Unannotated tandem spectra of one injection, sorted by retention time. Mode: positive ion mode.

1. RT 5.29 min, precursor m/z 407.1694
m/z	rel_int
84.0808	0.54
93.0699	0.39
107.0854	0.30
297.1478	0.32
325.1424	0.40
343.1546	0.51
371.1484	0.45
389.1593	0.54
389.2034	0.40
407.1660	1.00

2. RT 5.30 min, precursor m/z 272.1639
m/z	rel_int
158.0961	0.02
161.0958	0.02
170.0958	0.03
226.1592	0.02
236.1431	0.07
237.1118	0.04
244.1326	0.02
254.1535	0.23
255.1223	0.03
272.1642	1.00

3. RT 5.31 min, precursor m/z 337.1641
m/z	rel_int
164.0703	0.65
182.0810	0.54
213.1269	0.30
231.1371	0.29
255.1373	0.35
273.1482	0.52
301.1431	0.50
319.1185	0.30
319.1545	0.55
337.1637	1.00

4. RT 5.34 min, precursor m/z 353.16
m/z	rel_int
201.1272	0.44
229.1219	0.62
243.1375	0.56
271.1325	0.59
275.1276	0.47
289.1428	1.00
307.1535	0.51
317.1380	0.78
335.1484	0.98
353.1581	1.00

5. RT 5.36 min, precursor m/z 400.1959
m/z	rel_int
273.1478	0.33
301.1429	0.49
319.1535	0.73
329.1377	0.34
337.1270	0.31
337.1646	0.33
347.1484	0.75
365.1208	0.34
365.1593	1.00
383.1690	0.43

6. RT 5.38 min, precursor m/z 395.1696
m/z	rel_int
243.1376	0.43
285.1481	0.56
308.9049	0.45
309.9075	0.68
313.1425	0.64
331.1533	0.79
349.1645	0.46
359.1483	0.63
377.1599	0.88
395.1668	1.00

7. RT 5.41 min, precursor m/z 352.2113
m/z	rel_int
85.0648	0.18
102.0912	0.18
187.1116	0.10
205.1222	0.16
223.1328	0.58
233.1168	0.09
251.1274	1.00
317.1378	0.11
335.1484	0.14
352.2130	0.08

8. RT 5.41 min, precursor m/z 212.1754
m/z	rel_int
152.1432	0.45
170.1537	1.00
212.1755	0.82

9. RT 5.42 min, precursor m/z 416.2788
m/z	rel_int
138.1275	0.05
162.1275	0.04
177.1508	0.05
178.1586	0.04
188.1430	0.04
190.1587	0.20
274.2159	0.19
380.2583	0.04
398.2685	0.35
416.2800	1.00

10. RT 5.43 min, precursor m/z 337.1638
m/z	rel_int
171.1163	0.30
231.1372	0.27
255.1373	0.34
259.1325	0.28
273.1123	0.27
273.1479	0.57
291.1583	0.33
301.1427	0.49
319.1535	0.70
337.1639	1.00

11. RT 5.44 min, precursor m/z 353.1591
m/z	rel_int
159.1165	0.44
187.1113	0.47
229.1219	0.51
243.1373	0.58
271.1324	0.68
289.1427	0.95
307.1540	0.51
317.1377	0.78
335.1486	1.00
353.1582	0.98

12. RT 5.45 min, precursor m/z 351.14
m/z	rel_int
145.1009	0.35
259.1327	0.36
287.1274	0.56
287.1633	0.44
305.1379	0.38
315.1220	0.40
315.1585	0.46
333.1323	0.66
333.1699	0.56
351.1425	1.00

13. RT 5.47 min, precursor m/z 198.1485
m/z	rel_int
81.0700	0.02
95.0855	0.03
109.1010	0.04
110.0963	0.05
137.0959	0.02
138.0906	0.03
152.1431	0.19
170.1534	0.02
180.1379	0.61
198.1484	1.00

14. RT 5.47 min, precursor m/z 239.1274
m/z	rel_int
119.0854	0.08
133.1010	0.13
137.0959	0.09
139.0750	0.16
161.0957	0.11
175.1115	0.10
179.1062	0.19
193.1218	0.12
221.1168	0.14
239.1272	1.00

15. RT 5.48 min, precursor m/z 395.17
m/z	rel_int
133.1009	0.41
157.1012	0.45
271.1324	0.58
285.1478	0.61
313.1425	0.72
331.1535	1.00
341.1379	0.47
349.1643	0.51
359.1484	0.85
377.1597	0.85

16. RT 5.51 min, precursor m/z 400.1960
m/z	rel_int
200.1429	0.31
215.1665	0.73
273.1482	0.25
301.1429	0.56
319.1534	0.61
329.1377	0.29
337.1645	0.34
347.1487	0.70
365.1592	1.00
383.1705	0.39

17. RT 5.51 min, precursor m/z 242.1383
m/z	rel_int
119.0853	0.20
147.0803	0.16
153.0908	0.16
161.0958	0.38
165.0909	0.38
178.1215	0.16
179.1064	1.00
189.0907	0.58
207.1013	0.65
225.1120	0.40

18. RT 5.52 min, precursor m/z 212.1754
m/z	rel_int
152.1431	0.43
170.1537	1.00
212.1755	0.80

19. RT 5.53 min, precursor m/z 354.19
m/z	rel_int
131.0701	0.59
231.1372	0.18
273.1477	0.37
291.1219	0.22
291.1582	0.32
301.1422	0.44
319.1164	0.29
319.1533	1.00
337.1266	0.33
337.1639	0.75

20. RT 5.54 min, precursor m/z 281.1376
m/z	rel_int
151.0752	0.28
175.1115	0.25
179.0700	0.60
197.0804	0.56
203.1060	0.21
217.1220	0.29
235.1323	0.31
263.1275	0.55
264.2316	0.32
281.1371	1.00

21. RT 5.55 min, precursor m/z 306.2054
m/z	rel_int
107.0853	0.03
148.1116	0.03
160.1119	0.10
163.1113	0.03
239.1277	0.03
270.1843	0.07
288.1252	0.03
288.1624	0.02
288.1950	0.58
306.2054	1.00

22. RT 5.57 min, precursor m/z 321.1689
m/z	rel_int
215.1428	0.29
243.1374	0.31
257.1179	0.29
257.1531	0.41
275.1277	0.31
275.1640	0.33
285.1479	0.37
303.1230	0.36
303.1588	0.68
321.1692	1.00

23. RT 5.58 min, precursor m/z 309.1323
m/z	rel_int
107.0853	0.49
155.0700	0.54
189.0906	0.47
203.1066	0.60
217.1219	0.64
245.1169	0.75
263.1273	0.62
291.1220	0.86
291.1584	0.76
309.1311	1.00

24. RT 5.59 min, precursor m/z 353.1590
m/z	rel_int
201.1271	0.46
229.1220	0.64
243.1373	0.62
271.1325	0.79
275.1274	0.47
289.1426	0.89
307.1534	0.55
317.1381	0.97
335.1483	1.00
353.1580	0.88

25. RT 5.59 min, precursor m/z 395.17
m/z	rel_int
109.0646	0.41
215.1066	0.37
229.1218	0.45
285.1480	0.49
313.1425	0.58
331.1532	0.91
349.1641	0.39
359.1484	0.71
377.1575	0.82
395.1673	1.00

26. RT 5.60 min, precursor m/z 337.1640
m/z	rel_int
107.0853	0.32
217.1216	0.32
231.1375	0.35
255.1378	0.34
259.1329	0.34
273.1483	0.56
291.1582	0.35
301.1430	0.47
319.1541	0.71
337.1638	1.00

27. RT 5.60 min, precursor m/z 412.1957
m/z	rel_int
271.1324	0.22
285.1478	0.29
313.1423	0.41
317.1377	0.29
331.1531	0.65
341.1379	0.24
349.1642	0.41
359.1482	0.62
377.1588	1.00
395.1703	0.57

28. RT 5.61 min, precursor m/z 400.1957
m/z	rel_int
200.1429	0.40
215.1665	1.00
273.1477	0.27
301.1422	0.36
305.1373	0.25
319.1530	0.55
337.1638	0.35
347.1481	0.58
365.1584	0.84
383.1706	0.34

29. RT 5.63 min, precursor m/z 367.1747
m/z	rel_int
187.1115	0.45
229.1216	0.45
243.1372	0.53
257.1536	0.53
285.1476	0.78
303.1219	0.48
303.1583	0.88
331.1530	0.92
349.1642	0.91
367.1734	1.00

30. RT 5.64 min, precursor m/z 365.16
m/z	rel_int
135.0802	0.46
157.1008	0.34
255.1373	0.39
273.1481	0.34
283.1324	0.43
301.1427	0.69
319.1535	0.42
329.1375	0.52
347.1484	0.73
365.1577	1.00

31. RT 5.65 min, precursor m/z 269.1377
m/z	rel_int
97.0646	1.00
123.0801	0.57
125.0595	0.49
165.0907	0.65
191.1063	0.49
205.1221	0.53
223.1321	0.58
233.1167	0.65
251.1271	1.00
269.1365	0.46

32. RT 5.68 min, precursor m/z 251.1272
m/z	rel_int
107.0854	0.33
145.1011	0.43
159.1166	0.32
173.0958	0.35
187.1112	0.43
191.1062	0.60
205.1218	0.70
233.1167	0.86
233.1531	0.34
251.1272	1.00

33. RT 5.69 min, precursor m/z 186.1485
m/z	rel_int
91.0541	0.26
93.0697	0.24
95.0853	0.80
109.1010	0.83
119.0853	0.52
134.0961	0.16
136.1119	0.08
137.0958	1.00
154.1223	0.36
186.1485	0.97

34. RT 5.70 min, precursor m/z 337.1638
m/z	rel_int
227.1426	0.29
231.1373	0.30
245.1533	0.31
255.1374	0.33
259.1324	0.34
273.1479	0.55
291.1583	0.34
301.1423	0.52
319.1535	0.80
337.1638	1.00

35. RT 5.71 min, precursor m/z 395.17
m/z	rel_int
133.1009	0.40
215.1068	0.40
271.1324	0.52
285.1475	0.58
313.1423	0.75
331.1529	0.90
349.1643	0.46
359.1479	0.81
377.1564	0.95
395.1675	1.00

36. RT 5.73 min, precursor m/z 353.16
m/z	rel_int
215.1061	0.40
229.1217	0.49
243.1372	0.44
271.1322	0.56
275.1274	0.53
289.1429	0.96
307.1513	0.49
317.1375	0.71
335.1482	0.90
353.1559	1.00

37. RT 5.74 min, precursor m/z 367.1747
m/z	rel_int
157.1007	0.53
215.1065	0.47
243.1375	0.62
257.1526	0.57
285.1478	0.69
289.1430	0.49
303.1584	0.89
331.1529	0.87
349.1649	0.91
367.1740	1.00

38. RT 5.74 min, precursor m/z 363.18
m/z	rel_int
119.0855	0.22
271.1324	0.22
281.1524	0.28
299.1275	0.29
299.1636	0.35
317.1381	0.30
327.1585	0.32
345.1326	0.34
345.1690	0.51
363.1800	1.00

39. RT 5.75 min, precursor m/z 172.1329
m/z	rel_int
81.0699	0.06
83.0855	0.05
91.0540	0.03
93.0697	0.03
95.0853	0.07
109.1010	1.00
111.0802	0.04
119.0853	0.08
137.0958	0.06
155.1063	0.14

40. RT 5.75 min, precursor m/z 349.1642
m/z	rel_int
145.1008	0.18
157.1011	0.18
173.0959	0.20
243.1373	0.21
257.1523	0.22
285.1483	0.37
303.1588	0.31
313.1428	0.29
331.1537	0.51
349.1648	1.00

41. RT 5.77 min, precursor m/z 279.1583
m/z	rel_int
137.0595	0.26
175.1114	0.22
177.0907	0.20
219.1376	0.34
233.1158	0.22
233.1529	0.18
243.1374	0.18
261.1121	0.22
261.1481	0.37
279.1586	1.00

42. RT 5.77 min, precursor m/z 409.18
m/z	rel_int
95.0490	0.32
107.0854	0.36
119.0853	0.34
135.0802	0.34
299.1633	0.34
327.1582	0.56
345.1689	0.57
373.1638	0.52
391.1771	0.63
409.1828	1.00

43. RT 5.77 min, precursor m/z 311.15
m/z	rel_int
145.1009	0.47
159.1165	0.52
187.1112	0.61
205.1220	0.53
229.1219	0.52
233.1163	0.61
247.1320	0.91
275.1271	0.57
293.1374	1.00
311.1460	0.63

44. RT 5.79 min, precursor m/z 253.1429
m/z	rel_int
97.0646	0.29
123.0802	0.21
151.0751	0.21
175.1114	0.22
189.1271	0.31
193.1220	0.39
207.1376	0.88
217.1221	0.58
235.1324	1.00
253.1423	0.94

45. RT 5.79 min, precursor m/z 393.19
m/z	rel_int
109.0646	0.36
283.1331	0.33
311.1645	0.39
329.1382	0.46
329.1748	0.40
347.1487	0.36
357.1697	0.48
375.1432	0.56
375.1825	0.52
393.1913	1.00

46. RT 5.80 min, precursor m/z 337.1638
m/z	rel_int
145.1009	0.30
173.0958	0.32
213.1270	0.30
231.1377	0.37
259.1331	0.30
273.1481	0.61
291.1585	0.37
301.1426	0.54
319.1536	0.77
337.1634	1.00

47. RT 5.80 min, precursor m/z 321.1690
m/z	rel_int
171.1163	0.25
215.1430	0.25
229.1217	0.29
243.1392	0.26
257.1525	0.38
275.1280	0.27
275.1639	0.35
285.1479	0.35
303.1582	0.62
321.1692	1.00

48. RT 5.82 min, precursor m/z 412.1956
m/z	rel_int
285.1479	0.27
303.1587	0.21
313.1423	0.36
317.1377	0.23
331.1530	0.61
349.1640	0.38
359.1482	0.60
359.1861	0.20
377.1590	1.00
395.1698	0.59

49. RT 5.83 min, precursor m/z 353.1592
m/z	rel_int
187.1114	0.47
229.1218	0.67
243.1380	0.55
261.1476	0.52
271.1325	0.62
289.1427	0.82
307.1535	0.56
317.1376	0.71
335.1485	1.00
353.1577	0.92

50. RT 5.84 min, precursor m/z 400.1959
m/z	rel_int
273.1479	0.40
291.1582	0.33
301.1425	0.72
319.1533	0.94
337.1636	0.49
347.1480	0.86
347.1852	0.32
351.1429	0.31
365.1586	1.00
383.1704	0.50

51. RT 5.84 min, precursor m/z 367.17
m/z	rel_int
109.0647	0.55
229.1220	0.55
243.1377	0.59
257.1530	0.59
285.1477	0.85
303.1582	1.00
331.1531	0.98
349.1644	1.00
350.1652	0.56
367.1693	0.97

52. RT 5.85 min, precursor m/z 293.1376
m/z	rel_int
145.1009	0.34
187.1116	0.41
201.1269	0.29
229.1219	0.39
233.1161	0.31
247.1321	0.43
257.1169	0.30
275.1280	0.53
275.1635	0.38
293.1375	1.00

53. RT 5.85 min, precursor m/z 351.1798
m/z	rel_int
157.1009	0.37
171.1165	0.35
269.1517	0.36
287.1276	0.51
287.1636	0.57
305.1378	0.43
315.1583	0.67
333.1322	0.50
333.1694	0.59
351.1793	1.00

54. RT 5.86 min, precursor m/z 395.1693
m/z	rel_int
109.0647	0.51
119.0854	0.48
173.0958	0.48
243.1373	0.48
271.1324	0.56
285.1478	0.63
313.1425	0.71
331.1532	1.00
359.1480	0.79
377.1566	0.97

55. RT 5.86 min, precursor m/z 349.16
m/z	rel_int
119.0855	0.25
136.0755	0.26
243.1365	0.25
257.1530	0.28
285.1479	0.51
303.1587	0.37
303.8968	0.52
313.1423	0.32
331.1540	0.56
349.1642	1.00

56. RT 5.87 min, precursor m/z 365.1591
m/z	rel_int
135.0804	0.38
255.1375	0.35
283.1320	0.33
301.1427	0.49
319.1534	0.46
329.1373	0.36
329.1742	0.33
347.1481	0.63
347.1852	0.38
365.1573	1.00

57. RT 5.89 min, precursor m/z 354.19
m/z	rel_int
245.1170	0.21
245.1533	0.20
263.1273	0.36
273.1479	0.45
291.1582	0.42
301.1425	0.43
319.1530	1.00
337.1269	0.20
337.1639	0.96
354.1947	0.26

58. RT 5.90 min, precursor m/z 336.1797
m/z	rel_int
107.0873	0.11
135.1187	0.10
161.0958	0.07
163.1114	0.11
190.0859	0.19
300.1588	0.18
301.1431	0.08
318.1696	0.97
319.1535	0.11
336.1795	1.00

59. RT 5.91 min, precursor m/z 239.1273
m/z	rel_int
107.0853	0.23
135.0802	0.30
161.0958	0.23
175.1114	0.24
179.1062	0.32
193.0856	1.00
193.1219	0.70
204.1098	0.32
221.1168	0.40
239.1268	0.80

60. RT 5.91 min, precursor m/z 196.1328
m/z	rel_int
105.0696	0.03
107.0853	0.03
113.9633	0.03
122.0961	0.03
136.0752	0.02
150.0909	0.11
150.1275	0.03
164.0702	0.11
178.1223	1.00
196.1328	0.85
